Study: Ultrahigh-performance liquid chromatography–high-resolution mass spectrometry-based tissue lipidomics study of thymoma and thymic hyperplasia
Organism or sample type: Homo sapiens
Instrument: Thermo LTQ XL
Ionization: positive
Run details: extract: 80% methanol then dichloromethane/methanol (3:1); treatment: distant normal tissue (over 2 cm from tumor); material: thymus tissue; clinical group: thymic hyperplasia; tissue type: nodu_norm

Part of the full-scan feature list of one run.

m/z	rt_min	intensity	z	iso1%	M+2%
384.332	4.55	6.8e3	-	-	-
402.349	4.55	5.2e3	-	-	-
463.150	4.55	3.8e3	-	-	-
430.379	4.56	3.5e3	-	-	-
144.102	4.58	7.0e3	-	-	-
429.367	4.58	4.5e3	-	-	-
466.533	4.58	4.5e3	1	42	-
431.384	4.58	2.6e3	-	-	-
130.122	4.58	2.5e3	-	-	-
548.408	4.60	2.7e3	-	-	-
146.081	4.62	2.9e3	-	-	-
428.365	4.64	2.9e4	-	-	-
427.357	4.64	6.7e3	-	-	-
447.382	4.64	6.1e3	-	-	-
338.332	4.64	6.0e3	-	-	-
124.039	4.64	3.1e3	-	-	-
628.586	4.64	2.8e3	-	-	-
688.178	4.64	2.8e3	-	-	-
675.543	4.65	1.6e4	1	32	-
157.134	4.67	1.1e4	-	-	-
429.422	4.67	7.9e3	-	-	-
686.180	4.67	5.0e3	-	-	-
200.157	4.69	4.2e3	-	-	-
294.982	4.71	3.4e3	-	-	-
113.107	4.73	4.3e4	-	-	-
457.436	4.73	3.3e4	-	-	-
361.332	4.74	3.1e3	-	-	-
200.154	4.76	4.9e3	-	-	-
429.366	4.76	3.7e3	-	-	-
430.419	4.76	2.6e3	-	-	-
124.087	4.78	2.6e3	-	-	-
384.337	4.80	1.3e4	1	30	-
429.396	4.80	1.1e4	1	22	-
702.561	4.80	9.3e3	-	-	-
144.102	4.80	5.0e3	-	-	-
236.113	4.80	4.7e3	-	-	-
584.560	4.81	1.5e4	1	35	-
410.317	4.83	8.2e3	1	25	-
800.606	4.83	3.0e3	-	-	-
120.044	4.85	1.2e4	-	-	-
409.310	4.85	9.0e3	-	-	-
174.055	4.87	3.1e3	-	-	-
921.958	4.89	3.2e3	-	-	-
136.062	4.89	2.7e3	-	-	-
118.122	4.92	3.5e3	-	-	-
950.970	4.92	2.7e3	-	-	-
200.150	4.94	5.1e3	-	-	-
513.510	4.94	3.4e3	-	-	-
437.344	4.97	9.4e3	-	-	-
416.373	4.97	3.4e3	-	-	-
370.295	4.97	2.7e3	-	-	-
726.530	4.99	2.1e4	1	39	12
119.089	4.99	3.5e3	-	-	-
698.498	5.03	3.2e4	1	33	7
383.399	5.03	5.6e3	-	-	-
360.362	5.03	3.2e3	-	-	-
701.559	5.05	2.4e4	1	43	12
386.377	5.05	5.9e3	-	-	-
830.568	5.06	1.4e4	1	50	-
429.426	5.06	5.5e3	-	-	-
490.533	5.06	4.5e3	-	-	-
184.181	5.06	3.2e3	-	-	-
384.360	5.08	2.2e4	-	-	-
385.343	5.08	7.4e3	-	-	-
338.333	5.08	6.3e3	-	-	-
384.374	5.08	5.8e3	-	-	-
430.398	5.08	4.0e3	-	-	-
651.566	5.08	3.2e3	-	-	-
703.708	5.08	2.5e3	-	-	-
384.370	5.10	7.8e3	-	-	-
384.328	5.10	6.1e3	-	-	-
379.355	5.10	4.5e3	-	-	-
422.303	5.11	4.5e4	1	13	-
412.378	5.11	2.0e4	1	25	-
336.326	5.11	1.2e4	1	17	54
356.316	5.11	8.6e3	-	-	-
231.971	5.11	8.5e3	-	-	-
286.927	5.11	6.1e3	-	-	-
487.039	5.11	4.4e3	-	-	-
428.339	5.11	4.2e3	-	-	-
273.494	5.11	4.1e3	-	-	-
346.906	5.11	3.5e3	-	-	-
151.061	5.11	3.1e3	-	-	-
514.367	5.11	2.8e3	-	-	-
258.041	5.11	2.6e3	-	-	-
198.365	5.11	2.6e3	-	-	-
355.368	5.13	2.1e4	1	23	-
105.042	5.13	1.0e4	-	-	-
324.217	5.13	8.6e3	1	25	-
360.324	5.13	7.7e3	-	-	-
224.957	5.13	7.0e3	-	-	-
384.935	5.13	6.7e3	-	-	-
428.336	5.13	6.2e3	-	-	-
789.666	5.13	4.0e3	-	-	-
966.224	5.13	3.7e3	-	-	-
340.357	5.13	3.3e3	-	-	-
215.994	5.13	3.3e3	-	-	-
384.388	5.13	3.0e3	-	-	-
325.066	5.13	2.8e3	-	-	-
141.138	5.13	2.7e3	-	-	-
241.557	5.13	2.7e3	-	-	-
398.987	5.13	2.5e3	-	-	-
735.653	5.13	2.5e3	-	-	-
856.586	5.13	2.5e3	-	-	-
198.282	5.15	1.2e4	-	-	-
259.966	5.15	1.2e4	-	-	-
767.686	5.15	1.1e4	1	65	-
434.323	5.15	1.1e4	-	-	-
356.352	5.15	9.7e3	1	24	-
237.112	5.15	5.5e3	-	-	-
268.076	5.15	5.3e3	-	-	-
384.313	5.15	5.1e3	-	-	-
788.521	5.15	4.2e3	1	74	-
274.018	5.15	4.1e3	-	-	-
800.602	5.15	4.0e3	-	-	-
272.938	5.15	3.9e3	-	-	-
356.940	5.15	3.5e3	-	-	-
406.917	5.15	3.4e3	-	-	-
295.004	5.15	3.2e3	-	-	-
229.199	5.15	3.1e3	-	-	-
445.399	5.15	3.1e3	-	-	-
243.989	5.15	3.0e3	-	-	-
315.502	5.15	2.7e3	-	-	-
414.430	5.15	2.6e3	-	-	-
789.680	5.15	2.6e3	-	-	-
384.356	5.16	2.8e4	1	25	16
384.337	5.16	2.2e4	1	27	-
431.351	5.16	2.0e4	1	26	-
429.396	5.16	1.4e4	-	-	-
433.366	5.16	7.5e3	1	27	-
283.019	5.16	6.4e3	-	-	-
721.680	5.16	6.4e3	1	58	-
429.436	5.16	5.6e3	-	-	-
338.336	5.16	5.0e3	-	-	-
338.349	5.16	4.4e3	-	-	-
677.692	5.16	4.1e3	1	62	-
406.339	5.16	3.3e3	-	-	-
200.153	5.18	7.6e3	-	-	-
476.409	5.18	7.3e3	-	-	-
409.017	5.18	5.9e3	-	-	-
287.074	5.18	5.4e3	-	-	-
161.107	5.18	5.3e3	-	-	-
429.443	5.18	4.2e3	-	-	-
384.383	5.18	3.9e3	-	-	-
431.377	5.18	3.6e3	-	-	-
380.316	5.18	3.4e3	-	-	-
322.238	5.18	3.2e3	-	-	-
415.357	5.18	3.1e3	-	-	-
471.414	5.18	2.8e3	-	-	-
936.296	5.18	2.7e3	-	-	-
331.340	5.18	2.6e3	-	-	-
425.374	5.18	2.6e3	-	-	-
438.346	5.20	6.8e3	-	-	-
430.383	5.20	4.6e3	-	-	-
117.102	5.20	4.0e3	-	-	-
790.559	5.20	3.6e3	-	-	-
176.107	5.20	2.8e3	-	-	-
429.361	5.20	2.8e3	-	-	-
239.147	5.20	2.6e3	-	-	-
517.430	5.20	2.5e3	-	-	-
128.070	5.20	2.5e3	-	-	-
198.285	5.21	1.0e4	-	-	-
429.431	5.21	5.8e3	-	-	-
410.435	5.21	5.6e3	-	-	-
178.037	5.21	3.8e3	-	-	-
447.382	5.21	3.0e3	-	-	-
130.122	5.21	2.7e3	-	-	-
131.118	5.23	4.1e3	-	-	-
453.387	5.23	3.9e3	-	-	-
384.316	5.23	3.3e3	-	-	-
156.138	5.25	2.6e3	-	-	-
584.560	5.26	2.1e4	1	36	-
139.123	5.26	9.3e3	-	-	-
314.269	5.26	3.7e3	-	-	-
384.402	5.26	3.4e3	-	-	-
823.509	5.26	2.5e3	-	-	-
809.577	5.26	2.5e3	-	-	-
117.138	5.28	4.6e3	-	-	-
158.118	5.28	2.7e3	-	-	-
731.551	5.30	3.3e3	-	-	-
494.565	5.30	3.0e3	-	-	-
111.091	5.32	4.3e4	-	-	-
876.558	5.32	1.1e4	1	54	-
116.107	5.32	7.3e3	-	-	-
300.202	5.33	2.7e3	-	-	-
189.097	5.35	8.7e3	-	-	-
384.321	5.35	4.9e3	-	-	-
181.102	5.35	3.4e3	-	-	-
466.499	5.35	3.2e3	-	-	-
466.551	5.37	1.3e4	-	-	-
546.487	5.37	6.2e3	1	43	-
338.327	5.38	4.8e3	-	-	-
192.138	5.38	2.8e3	-	-	-
849.874	5.40	3.3e4	1	55	15
902.574	5.40	8.2e3	1	61	-
200.157	5.40	5.4e3	-	-	-
803.867	5.40	4.1e3	1	54	-
766.556	5.40	4.0e3	-	-	-
213.005	5.40	3.7e3	-	-	-
129.102	5.40	2.7e3	-	-	-
116.635	5.40	2.5e3	-	-	-
275.212	5.42	7.4e3	-	-	-
750.561	5.42	6.4e3	-	-	-
856.810	5.42	4.1e3	1	61	-
296.186	5.42	3.6e3	-	-	-
384.338	5.43	1.7e4	-	-	-
466.546	5.43	1.5e4	-	-	-
429.420	5.43	1.4e4	-	-	-
200.154	5.43	7.6e3	-	-	-
384.373	5.43	5.5e3	-	-	-
466.563	5.43	3.6e3	-	-	-
966.195	5.43	3.6e3	-	-	-
466.505	5.43	3.4e3	-	-	-
121.120	5.43	3.1e3	-	-	-
328.285	5.43	2.6e3	-	-	-
336.311	5.43	2.5e3	-	-	-
386.377	5.45	8.0e3	-	-	-
384.325	5.45	6.0e3	-	-	-
322.238	5.45	2.7e3	-	-	-
178.159	5.45	2.7e3	-	-	-
279.094	5.47	2.6e3	-	-	-
339.334	5.49	2.6e3	-	-	-
429.364	5.50	2.7e3	-	-	-
145.017	5.52	2.9e3	-	-	-
478.533	5.52	2.8e3	-	-	-
764.521	5.54	1.5e4	1	37	15
852.558	5.54	4.5e3	1	68	-
751.565	5.54	3.4e3	-	-	-
158.118	5.54	2.7e3	-	-	-
966.174	5.55	3.2e3	-	-	-
676.687	5.55	3.0e3	-	-	-
334.112	5.55	2.8e3	-	-	-
384.382	5.55	2.5e3	-	-	-
144.102	5.57	5.9e3	-	-	-
714.506	5.57	3.5e3	-	-	-
790.562	5.57	2.6e3	-	-	-
323.176	5.57	2.5e3	-	-	-
138.091	5.59	5.0e3	-	-	-
768.550	5.59	4.4e3	-	-	-
102.124	5.59	3.7e3	-	-	-
566.549	5.59	3.2e3	-	-	-
879.577	5.59	2.9e3	-	-	-
151.096	5.61	4.3e3	-	-	-
384.375	5.61	4.0e3	-	-	-
198.280	5.62	8.1e3	-	-	-
338.321	5.62	3.7e3	-	-	-
430.398	5.62	3.1e3	-	-	-
719.568	5.64	4.5e3	1	48	-
141.138	5.64	2.6e3	-	-	-
200.153	5.66	6.2e3	-	-	-
878.574	5.66	5.1e3	-	-	-
738.505	5.66	4.9e3	1	54	-
486.470	5.66	3.6e3	-	-	-
270.207	5.66	3.5e3	-	-	-
198.282	5.68	8.6e3	-	-	-
660.639	5.68	3.3e3	-	-	-
232.050	5.68	2.6e3	-	-	-
632.499	5.71	2.9e3	-	-	-
494.492	5.73	4.3e3	-	-	-
586.437	5.73	3.9e3	-	-	-
385.363	5.73	2.6e3	-	-	-
200.158	5.74	5.0e3	-	-	-
115.086	5.74	2.8e3	-	-	-
430.359	5.74	2.7e3	-	-	-
631.495	5.76	8.2e3	-	-	-
452.361	5.78	7.0e3	-	-	-
463.377	5.78	5.5e3	-	-	-
265.144	5.78	3.0e3	-	-	-
822.599	5.78	2.8e3	1	73	-
505.423	5.80	4.2e3	-	-	-
800.615	5.80	3.0e3	-	-	-
344.228	5.80	2.6e3	-	-	-
190.106	5.80	2.5e3	-	-	-
740.520	5.81	1.0e4	1	50	-
200.156	5.81	5.7e3	-	-	-
447.372	5.83	8.9e3	-	-	-
430.396	5.83	5.2e3	-	-	-
338.328	5.83	4.7e3	-	-	-
430.417	5.83	3.6e3	-	-	-
549.411	5.83	3.4e3	-	-	-
966.145	5.83	3.0e3	-	-	-
492.549	5.85	3.7e4	1	29	-
744.552	5.85	2.1e4	1	38	14
137.046	5.85	7.6e3	-	-	-
740.530	5.85	7.3e3	-	-	-
714.506	5.87	4.6e3	-	-	-
144.982	5.87	2.5e3	-	-	-
128.070	5.88	2.8e3	-	-	-
102.126	5.90	8.4e3	-	-	-
152.071	5.90	3.9e3	-	-	-
1024.681	5.90	3.6e3	-	-	-
1194.818	5.92	2.7e4	1	65	28
809.588	5.92	5.6e3	-	-	-
130.122	5.92	3.4e3	-	-	-
554.477	5.92	3.3e3	-	-	-
832.583	5.94	1.2e4	1	62	15
764.556	5.94	4.1e3	-	-	-
471.451	5.94	2.6e3	-	-	-
168.123	5.95	3.7e3	-	-	-
431.391	5.95	3.2e3	-	-	-
485.466	5.97	9.3e3	-	-	-
966.130	5.97	3.0e3	-	-	-
119.089	5.99	4.7e3	-	-	-
808.585	6.01	1.1e4	-	-	-
510.487	6.02	2.8e4	1	18	-
384.324	6.04	4.3e3	-	-	-
384.320	6.04	3.1e3	-	-	-
200.156	6.06	5.5e3	-	-	-
209.155	6.06	3.0e3	-	-	-
770.567	6.06	2.7e3	-	-	-
268.076	6.08	3.3e3	-	-	-
176.107	6.08	3.2e3	-	-	-
338.325	6.08	3.0e3	-	-	-
275.278	6.10	3.6e3	-	-	-
296.259	6.10	2.5e3	-	-	-
725.555	6.11	6.4e3	-	-	-
773.536	6.11	5.6e3	1	70	-
766.583	6.13	3.5e3	-	-	-
221.061	6.13	3.3e3	-	-	-
681.488	6.13	3.2e3	-	-	-
371.766	6.13	2.9e3	-	-	-
429.393	6.15	1.1e4	1	25	-
200.150	6.15	5.5e3	-	-	-
371.265	6.15	3.7e3	-	-	-
235.181	6.15	2.7e3	-	-	-
184.181	6.15	2.5e3	-	-	-
240.181	6.17	2.5e3	-	-	-
740.557	6.18	1.0e4	-	-	-
766.573	6.18	5.4e3	1	63	-
800.601	6.18	3.3e3	-	-	-
371.264	6.18	3.2e3	-	-	-
273.494	6.18	3.1e3	-	-	-
787.524	6.18	2.6e3	-	-	-
384.383	6.18	2.6e3	-	-	-
703.505	6.18	2.6e3	-	-	-
175.896	6.18	2.6e3	-	-	-
518.491	6.20	3.8e3	-	-	-
863.888	6.20	3.5e3	-	-	-
130.122	6.20	3.4e3	-	-	-
334.112	6.20	2.9e3	-	-	-
862.622	6.20	2.5e3	-	-	-
265.008	6.22	8.3e3	-	-	-
748.526	6.22	5.8e3	-	-	-
157.134	6.23	8.3e3	-	-	-
581.560	6.23	6.5e3	1	44	-
703.546	6.23	6.5e3	-	-	-
537.169	6.23	4.3e3	-	-	-
741.560	6.23	4.0e3	-	-	-
302.305	6.25	2.8e3	-	-	-
286.238	6.25	2.6e3	-	-	-
764.521	6.27	2.2e4	1	44	9
229.199	6.27	2.7e3	-	-	-
339.334	6.29	3.0e3	-	-	-
782.516	6.32	3.6e3	-	-	-
430.393	6.32	3.2e3	-	-	-
729.590	6.34	2.1e4	1	36	9
722.511	6.34	1.0e4	1	46	-
790.536	6.34	6.0e3	1	54	-
804.549	6.36	4.3e3	-	-	-
198.281	6.37	8.6e3	-	-	-
429.425	6.37	7.3e3	-	-	-
121.120	6.37	2.6e3	-	-	-
362.326	6.37	2.5e3	-	-	-
429.396	6.39	1.3e4	-	-	-
748.536	6.39	3.1e3	-	-	-
429.381	6.41	9.2e3	-	-	-
200.155	6.41	5.9e3	-	-	-
782.531	6.41	5.5e3	-	-	-
782.641	6.41	3.6e3	-	-	-
800.610	6.41	3.2e3	-	-	-
307.055	6.43	2.8e3	-	-	-
110.008	6.43	2.8e3	-	-	-
141.113	6.44	6.2e3	-	-	-
429.365	6.44	3.0e3	-	-	-
429.375	6.48	8.6e3	-	-	-
144.102	6.48	6.4e3	-	-	-
436.349	6.48	3.4e3	-	-	-
152.071	6.48	3.1e3	-	-	-
384.376	6.48	2.8e3	-	-	-
430.398	6.48	2.6e3	-	-	-
161.107	6.48	2.6e3	-	-	-
385.363	6.48	2.6e3	-	-	-
811.592	6.48	2.5e3	-	-	-
118.122	6.50	3.4e3	-	-	-
522.596	6.50	3.2e3	-	-	-
749.529	6.50	2.9e3	-	-	-
790.573	6.51	1.2e4	1	53	-
509.502	6.51	3.2e3	-	-	-
180.102	6.53	4.8e3	-	-	-
166.086	6.53	3.4e3	-	-	-
236.114	6.53	3.4e3	-	-	-
151.061	6.53	2.9e3	-	-	-
124.039	6.55	3.0e3	-	-	-
339.329	6.57	2.9e3	-	-	-
806.580	6.58	3.4e3	-	-	-
186.149	6.58	2.6e3	-	-	-
758.637	6.62	2.0e4	1	46	16
724.527	6.62	1.1e4	1	45	-
759.522	6.62	8.2e3	-	-	-
699.515	6.62	4.5e3	-	-	-
